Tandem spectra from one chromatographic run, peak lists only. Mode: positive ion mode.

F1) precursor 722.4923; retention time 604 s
439.2029 5
495.2564 5
551.3279 8
663.4502 18
664.4467 5
685.4349 100
686.4417 24

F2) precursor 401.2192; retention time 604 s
133.9726 23
246.9189 11
285.9884 12
309.9540 11
352.6768 17
353.1783 30
353.6804 33
354.1784 24
369.0002 16
377.9981 39
388.0001 12
389.7047 16
399.2545 11
399.3106 100

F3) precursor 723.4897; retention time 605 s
551.3368 6
607.3920 4
663.4528 14
685.4358 100
686.4404 30
687.4478 6

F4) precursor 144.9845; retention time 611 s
121.9665 100
131.9645 13
144.9839 18

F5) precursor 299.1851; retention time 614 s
80.9492 6
82.9460 4
90.9776 6
129.9881 7
135.0025 3
163.1143 3
185.9178 4
209.0796 6
216.1121 4
253.1803 10
258.0352 3
283.1725 6
296.7393 4
299.1836 100

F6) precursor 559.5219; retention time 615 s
200.0166 8
203.1817 9
222.9743 10
249.9865 6
299.1198 6
320.1508 7
343.2172 7
354.8004 7
392.9330 9
394.0366 8
404.9897 6
472.9907 14
557.2404 9
559.5139 100

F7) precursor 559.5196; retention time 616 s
129.9838 7
170.0302 6
232.9800 6
255.9405 11
283.9830 7
314.2165 7
333.0374 6
391.0221 8
397.1696 8
449.0089 7
454.9344 6
501.0170 7
557.0911 7
559.5170 100

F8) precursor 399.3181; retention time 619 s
115.9586 65
116.9739 63
117.9596 77
118.9750 67
129.9727 51
129.9875 100
150.1421 65
190.8972 74
230.9421 58
283.1298 70
292.8836 51
331.0070 63
347.9919 65
397.3088 72

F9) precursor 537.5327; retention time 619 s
197.0792 6
227.1308 6
265.9697 7
281.2982 42
282.2444 8
282.2798 100
283.2802 13
299.3058 23
300.3074 10
301.8119 7
381.7979 8
489.8087 8
535.3219 10
537.5377 81

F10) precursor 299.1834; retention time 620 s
85.9969 5
129.9835 4
133.0722 3
158.9651 4
195.1430 4
203.0643 3
210.8717 3
231.9661 4
233.0813 5
240.1664 6
253.1684 5
256.0853 4
283.1757 3
299.1839 100

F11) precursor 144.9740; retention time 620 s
114.9371 4
121.9660 100
123.9637 8
131.9607 14

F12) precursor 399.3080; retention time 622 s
115.9634 24
135.0013 6
148.9587 7
149.9861 6
179.0453 9
219.8935 7
225.0729 7
228.9338 6
229.9001 8
313.1692 6
316.9806 6
395.9528 8
397.3423 10
399.3067 100

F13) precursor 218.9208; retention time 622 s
146.0853 5
151.9417 5
217.1048 100

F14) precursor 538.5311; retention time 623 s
135.0023 8
165.0641 5
173.0739 11
184.8791 5
245.0006 4
249.1889 5
254.2508 4
281.2950 23
282.2810 100
283.2871 16
299.3031 16
300.3080 9
468.8926 4
535.2759 5

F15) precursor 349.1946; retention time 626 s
136.9135 40
142.0169 38
174.0828 47
204.0573 34
211.0618 40
284.8152 34
306.9775 51
347.1707 100

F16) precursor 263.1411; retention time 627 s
129.9849 9
220.8705 6
230.8730 5
235.8999 6
261.1315 100
263.1375 32

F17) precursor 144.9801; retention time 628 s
121.9657 100
123.9663 10
131.9607 11
144.9830 33

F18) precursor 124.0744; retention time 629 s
83.0591 100

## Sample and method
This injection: a blank or control run
